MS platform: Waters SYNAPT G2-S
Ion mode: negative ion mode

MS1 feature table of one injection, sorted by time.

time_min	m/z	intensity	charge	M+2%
0.16	149.907	3.8e2	-	-
0.70	145.062	1.6e3	-	-
0.76	238.889	1.3e3	-	-
0.85	124.007	2.0e3	-	-
0.85	115.003	1.4e3	-	-
0.85	141.019	1.3e3	-	-
0.85	127.051	1.2e3	-	-
0.85	119.035	1.1e3	-	-
0.85	130.050	8.8e2	-	-
0.91	330.839	1.7e3	-	-
0.91	339.088	9.5e2	-	-
0.91	254.854	6.4e2	-	-
0.91	206.959	4.6e2	-	-
0.98	420.995	2.1e3	-	-
0.98	363.876	2.1e3	-	-
0.98	258.990	1.6e3	-	-
0.98	312.964	1.4e3	-	-
0.98	463.095	8.3e2	-	-
0.98	168.889	6.3e2	-	-
0.98	155.951	5.3e2	-	-
1.04	347.942	2.0e3	-	-
1.04	354.929	1.4e3	-	-
1.04	213.001	1.1e3	-	-
1.04	199.940	9.3e2	-	-
1.04	403.010	7.4e2	-	-
1.04	289.933	5.9e2	-	-
1.04	116.035	4.3e2	-	-
1.10	167.035	2.1e3	-	-
1.10	188.056	1.9e3	-	-
1.10	292.956	1.4e3	-	-
1.10	369.003	1.4e3	-	-
1.10	343.025	1.3e3	-	-
1.10	160.061	1.1e3	-	-
1.10	485.079	6.8e2	-	-
1.10	421.006	5.1e2	-	-
1.10	270.958	5.0e2	-	-
1.18	440.006	1.9e3	-	-
1.18	359.093	1.5e3	-	-
1.18	245.091	6.5e2	-	-
1.18	327.081	5.5e2	-	-
1.18	463.011	5.4e2	-	-
1.18	206.976	5.1e2	-	-
1.18	180.911	4.2e2	-	-
1.18	324.926	3.4e2	-	-
1.24	291.015	1.9e3	-	-
1.24	245.112	1.7e3	-	-
1.24	257.076	1.5e3	-	-
1.24	157.013	1.4e3	-	-
1.24	174.076	7.2e2	-	-
1.24	289.084	5.7e2	-	-
1.24	265.091	2.6e2	-	-
1.32	183.051	1.8e3	-	-
1.32	234.000	1.6e3	-	-
1.32	243.990	1.4e3	-	-
1.32	267.094	1.1e3	-	-
1.32	154.062	9.1e2	-	-
1.32	252.946	3.7e2	-	-
1.32	121.029	2.7e2	-	-
1.32	216.919	2.6e2	-	-
1.32	107.050	2.3e2	-	-
1.37	198.039	2.0e3	-	-
1.37	289.052	1.3e3	-	-
1.37	229.117	1.1e3	-	-
1.37	346.050	1.0e3	-	-
1.37	280.988	9.5e2	-	-
1.37	323.034	9.0e2	-	-
1.37	174.955	7.3e2	-	-
1.37	172.061	5.8e2	-	-
1.37	186.929	5.7e2	-	-
1.37	269.063	3.8e2	-	-
1.37	259.127	3.3e2	-	-
1.45	229.067	1.5e3	-	-
1.45	392.054	1.3e3	-	-
1.45	166.013	1.2e3	-	-
1.45	152.071	8.1e2	-	-
1.45	307.063	5.7e2	-	-
1.45	250.037	5.2e2	-	-
1.45	146.024	3.9e2	-	-
1.51	103.040	1.8e3	-	-
1.51	135.030	1.6e3	-	-
1.51	265.030	1.1e3	-	-
1.51	210.038	9.2e2	-	-
1.51	171.026	8.0e2	-	-
1.51	145.930	4.6e2	-	-
1.57	439.013	1.8e3	-	-
1.57	357.065	1.7e3	-	-
1.57	317.047	1.6e3	-	-
1.57	387.048	1.0e3	-	-
1.57	271.091	9.7e2	-	-
1.57	377.021	8.1e2	-	-
1.57	321.070	7.8e2	-	-
1.57	212.053	5.4e2	-	-
1.57	130.966	5.4e2	-	-
1.57	378.097	3.7e2	-	-
1.65	198.075	1.3e3	-	-
1.65	187.108	1.3e3	-	-
1.65	194.048	1.2e3	-	-
1.65	451.100	9.4e2	-	-
1.65	147.045	8.2e2	-	-
1.65	503.060	8.0e2	-	-
1.65	339.026	7.5e2	-	-
1.71	246.042	1.9e3	-	-
1.71	217.070	1.2e3	-	-
1.71	159.066	1.1e3	-	-
1.71	333.042	6.8e2	-	-
1.79	359.051	1.7e3	-	-
1.79	307.044	1.6e3	-	-
1.79	202.071	1.6e3	-	-
1.79	216.032	1.1e3	-	-
1.84	164.034	1.9e3	-	-
1.84	262.072	1.9e3	-	-
1.84	117.055	1.9e3	-	-
1.84	152.035	1.5e3	-	-
1.84	241.974	1.5e3	-	-
1.84	447.106	7.2e2	-	-
1.93	300.049	1.8e3	-	-
1.93	333.078	1.8e3	-	-
1.93	431.111	9.9e2	-	-
1.93	276.052	9.9e2	-	-
1.93	157.014	8.0e2	-	-
1.93	266.067	7.2e2	-	-
1.99	419.185	2.1e3	-	-
1.99	351.125	1.9e3	-	-
1.99	366.077	1.8e3	-	-
1.99	187.060	1.8e3	-	-
1.99	403.116	1.6e3	-	-
1.99	365.044	1.4e3	-	-
1.99	124.016	1.3e3	-	-
1.99	443.112	1.3e3	-	-
1.99	259.009	9.9e2	-	-
1.99	405.135	8.9e2	-	-
2.05	180.065	2.1e3	-	-
2.05	391.118	1.8e3	-	-
2.05	431.147	1.3e3	-	-
2.05	345.114	1.2e3	-	-
2.13	145.049	2.1e3	-	-
2.13	241.069	5.8e2	-	-
2.19	437.099	1.5e3	-	-
2.19	143.071	1.3e3	-	-
2.19	485.120	1.3e3	-	-
2.19	235.058	1.3e3	-	-
2.19	402.142	1.3e3	-	-
2.27	261.131	2.0e3	-	-
2.27	400.122	2.0e3	-	-
2.27	417.133	1.8e3	-	-
2.27	287.146	1.7e3	-	-
2.27	479.111	8.0e2	-	-
2.27	373.143	7.0e2	-	-
2.33	391.154	2.1e3	-	-
2.33	315.014	2.1e3	-	-
2.33	423.084	1.4e3	-	-
2.33	221.043	1.1e3	-	-
2.33	457.162	8.0e2	-	-
2.41	409.107	2.0e3	-	-
2.41	191.055	1.7e3	-	-
2.47	153.091	2.2e3	-	-
2.47	219.063	1.6e3	-	-
2.53	369.113	2.0e3	-	-
2.53	103.004	1.4e3	-	-
2.61	245.137	1.4e3	-	-
2.61	435.083	1.4e3	-	-
2.67	429.170	2.0e3	-	-
2.67	441.132	1.9e3	-	-
2.67	449.142	8.6e2	-	-
2.75	292.119	1.3e3	-	-
2.75	114.027	9.2e2	-	-
2.75	334.128	7.9e2	-	-
2.81	254.994	1.3e3	-	-
2.89	351.066	2.0e3	-	-
2.95	333.133	1.7e3	-	-
3.00	384.070	1.6e3	-	-
3.00	477.095	1.4e3	-	-
3.00	465.189	1.4e3	-	-
3.00	381.077	1.1e3	-	-
3.00	423.122	7.9e2	-	-
3.00	269.010	5.4e2	-	-
3.08	221.079	2.0e3	-	-
3.08	325.089	1.6e3	-	-
3.08	164.071	1.4e3	-	-
3.08	440.124	1.2e3	-	-
3.08	213.112	7.5e2	-	-
3.08	505.128	6.8e2	-	-
3.08	465.090	6.5e2	-	-
3.08	483.135	4.1e2	-	-
3.08	365.082	4.0e2	-	-
3.14	171.101	2.1e3	-	-
3.14	237.073	1.9e3	-	-
3.14	333.151	1.6e3	-	-
3.14	241.106	1.5e3	-	-
3.14	427.152	1.1e3	-	-
3.14	315.177	9.6e2	-	-
3.14	449.101	9.4e2	-	-
3.14	419.090	9.1e2	-	-
3.22	299.158	1.6e3	-	-
3.22	203.128	1.4e3	-	-
3.22	193.085	9.2e2	-	-
3.22	459.082	9.1e2	-	-
3.22	346.129	8.8e2	-	-
3.22	333.188	7.2e2	-	-
3.28	405.114	2.1e3	1	-
3.28	429.131	2.0e3	-	-
3.28	209.044	1.8e3	-	-
3.28	271.026	1.5e3	-	-
3.28	407.130	1.4e3	-	-
3.28	249.075	1.4e3	-	-
3.28	399.142	1.3e3	-	-
3.28	393.076	1.2e3	-	-
3.28	162.023	1.2e3	-	-
3.28	149.060	1.0e3	-	-
3.28	473.100	9.0e2	-	-
3.28	477.131	6.1e2	-	-
3.28	455.112	3.8e2	-	-
3.36	451.116	1.5e3	-	-
3.36	163.039	1.4e3	-	-
3.36	325.034	1.2e3	-	-
3.36	462.136	1.2e3	-	-
3.36	256.117	1.2e3	-	-
3.36	229.107	9.8e2	-	-
3.36	307.112	9.2e2	-	-
3.36	215.128	8.0e2	-	-
3.36	227.090	5.2e2	-	-
3.36	283.153	5.1e2	-	-
3.36	444.186	3.3e2	-	-
3.42	185.117	1.9e3	-	-
3.42	497.192	1.1e3	-	-
3.42	315.051	1.1e3	-	-
3.42	265.071	9.8e2	-	-
3.42	167.071	9.1e2	-	-
3.42	251.088	9.1e2	-	-
3.42	521.192	9.0e2	-	-
3.42	177.055	7.6e2	-	-
3.42	235.925	7.1e2	-	-
3.42	317.100	5.0e2	-	-
3.42	305.101	3.8e2	-	-
3.48	471.177	1.7e3	-	-
3.48	366.059	9.2e2	-	-
3.48	313.162	8.7e2	-	-
3.48	233.080	8.1e2	-	-
3.48	151.076	8.0e2	-	-
3.48	181.050	3.4e2	-	-
3.56	445.175	2.0e3	-	-
3.56	379.099	1.5e3	-	-
3.56	149.060	1.4e3	-	-
3.56	347.166	1.3e3	-	-
3.56	493.162	1.1e3	-	-
3.56	407.186	1.0e3	-	-
3.56	435.121	9.6e2	-	-
3.56	497.180	6.4e2	-	-
3.56	163.075	6.0e2	-	-
3.56	318.134	6.0e2	-	-
3.56	473.195	4.6e2	-	-
3.56	445.103	4.5e2	-	-
3.56	384.102	3.9e2	-	-
3.62	455.182	2.1e3	-	-
3.62	407.059	1.8e3	-	-
3.62	217.048	1.0e3	-	-
3.62	285.167	8.9e2	-	-
3.62	515.202	7.9e2	-	-
3.62	327.048	6.0e2	-	-
3.62	251.126	5.9e2	-	-
3.62	479.111	5.9e2	-	-
3.62	601.176	3.6e2	-	-
3.62	403.227	3.4e2	-	-
3.70	314.093	2.1e3	-	-
3.70	333.061	1.7e3	-	-
3.70	313.034	1.5e3	-	-
3.70	301.035	1.1e3	-	-
3.75	171.101	1.9e3	-	-
3.75	317.157	7.5e2	-	-
3.75	483.141	5.8e2	-	-
3.75	273.074	3.5e2	-	-
3.83	239.125	2.1e3	-	-
3.83	267.130	1.1e3	-	-
3.83	513.182	9.6e2	-	-
3.83	407.129	9.2e2	-	-
3.83	392.176	9.1e2	-	-
3.83	345.114	6.2e2	-	-
3.83	280.115	5.8e2	-	-
3.83	247.095	5.4e2	-	-
3.83	291.083	4.1e2	-	-
3.83	289.067	3.2e2	-	-
3.89	229.142	1.6e3	-	-
3.89	311.144	1.1e3	-	-
3.89	467.142	9.0e2	-	-
3.89	475.112	8.2e2	-	-
3.89	549.113	7.2e2	-	-
3.89	467.109	6.8e2	-	-
3.89	461.194	5.9e2	-	-
3.89	259.178	4.9e2	-	-
3.95	281.100	1.3e3	-	-
3.95	201.021	1.1e3	-	-
3.95	293.099	8.5e2	-	-
3.95	687.249	6.8e2	-	-
3.95	209.117	3.0e2	-	-
4.03	227.127	1.6e3	-	-
4.03	316.119	1.1e3	-	-
4.03	205.049	1.1e3	-	-
4.03	432.187	7.3e2	-	-
4.03	295.113	6.2e2	-	-
4.03	499.166	4.7e2	-	-
4.09	242.994	2.0e3	-	-
4.09	287.146	1.8e3	-	-
4.09	343.080	1.4e3	-	-
4.09	322.128	8.7e2	-	-
4.09	457.199	6.0e2	-	-
4.09	398.109	4.4e2	-	-
4.17	413.211	1.4e3	-	-
4.17	421.105	1.3e3	-	-
4.17	331.073	8.8e2	-	-
4.17	264.090	7.0e2	-	-
4.17	400.125	6.3e2	-	-
4.17	279.120	5.4e2	-	-
4.17	528.107	4.5e2	-	-
4.17	475.152	4.4e2	-	-
4.22	469.161	1.9e3	-	-
4.22	539.239	1.5e3	1	-
4.22	471.176	1.1e3	-	-
4.22	311.021	9.0e2	-	-
4.22	491.143	8.8e2	-	-
4.22	356.111	7.7e2	-	-
4.22	219.099	5.3e2	-	-
4.30	377.059	2.1e3	-	-
4.30	318.135	1.2e3	-	-
4.30	169.087	1.2e3	-	-
4.30	477.096	1.2e3	-	-
4.30	254.923	3.5e2	-	-
4.36	235.059	7.5e2	-	-
4.36	395.127	5.4e2	-	-
4.36	385.108	4.2e2	-	-
4.36	376.168	3.9e2	-	-
4.42	329.101	7.1e2	-	-
4.42	281.100	6.7e2	-	-
4.42	186.928	3.2e2	-	-
4.42	430.175	3.1e2	-	-
4.50	473.103	1.9e3	-	-
4.50	411.122	1.8e3	1	-
4.50	489.130	1.6e3	-	-
4.50	491.075	7.0e2	-	-
4.56	407.176	1.5e3	-	-
4.56	157.013	9.3e2	-	-
4.64	453.167	1.8e3	-	-
4.64	277.162	1.8e3	-	-
4.64	334.129	1.4e3	-	-
4.64	395.090	1.2e3	-	-
4.64	249.110	1.1e3	-	-
4.64	361.181	1.0e3	-	-
4.64	423.159	7.3e2	-	-
4.64	209.117	4.6e2	-	-
4.64	499.173	4.6e2	-	-
4.64	461.195	4.2e2	-	-
4.70	285.167	2.0e3	-	-
4.70	223.096	8.7e2	-	-
4.70	146.961	6.8e2	-	-
4.78	363.160	2.1e3	-	-
4.78	357.114	8.7e2	-	-
4.78	337.124	8.5e2	-	-
4.78	457.162	6.1e2	-	-
4.78	313.034	6.0e2	-	-
4.83	494.045	2.1e3	-	-
4.83	475.105	2.0e3	-	-
4.83	497.088	1.4e3	1	-
4.83	367.132	1.4e3	-	-
4.83	285.131	1.4e3	-	-
4.83	201.111	1.3e3	-	-
4.83	485.065	1.2e3	-	-
4.83	466.102	9.9e2	-	-
4.83	543.091	6.6e2	-	-
4.83	405.107	6.5e2	-	-
4.83	475.195	4.8e2	-	-
4.83	611.076	4.7e2	-	-
4.83	307.025	4.6e2	-	-
4.83	240.907	2.2e2	-	-
4.83	289.106	2.1e2	-	-
4.89	617.092	1.6e3	-	-
4.89	229.143	8.4e2	-	-
4.89	565.078	7.3e2	-	-
4.89	580.034	5.8e2	-	-
4.89	263.100	4.2e2	-	-
4.89	378.910	2.6e2	-	-
4.97	611.256	2.1e3	-	-
4.97	221.078	1.9e3	-	-
4.97	183.101	1.5e3	-	-
4.97	387.194	5.5e2	-	-
4.97	269.099	3.4e2	-	-
4.97	304.909	2.3e2	-	-
5.03	453.165	1.7e3	-	-
5.03	377.079	1.3e3	-	-
5.03	225.111	1.2e3	-	-
5.03	101.941	1.1e3	-	-
5.03	316.944	7.2e2	-	-
5.03	259.179	6.7e2	-	-
5.03	247.094	5.6e2	-	-
5.03	521.152	4.9e2	-	-
5.03	240.902	2.8e2	-	-
5.03	339.860	2.7e2	-	-
5.03	407.843	1.5e2	-	-
5.11	185.118	2.1e3	-	-
5.11	318.133	1.0e3	-	-
5.11	239.126	7.4e2	-	-
5.11	149.061	6.8e2	-	-
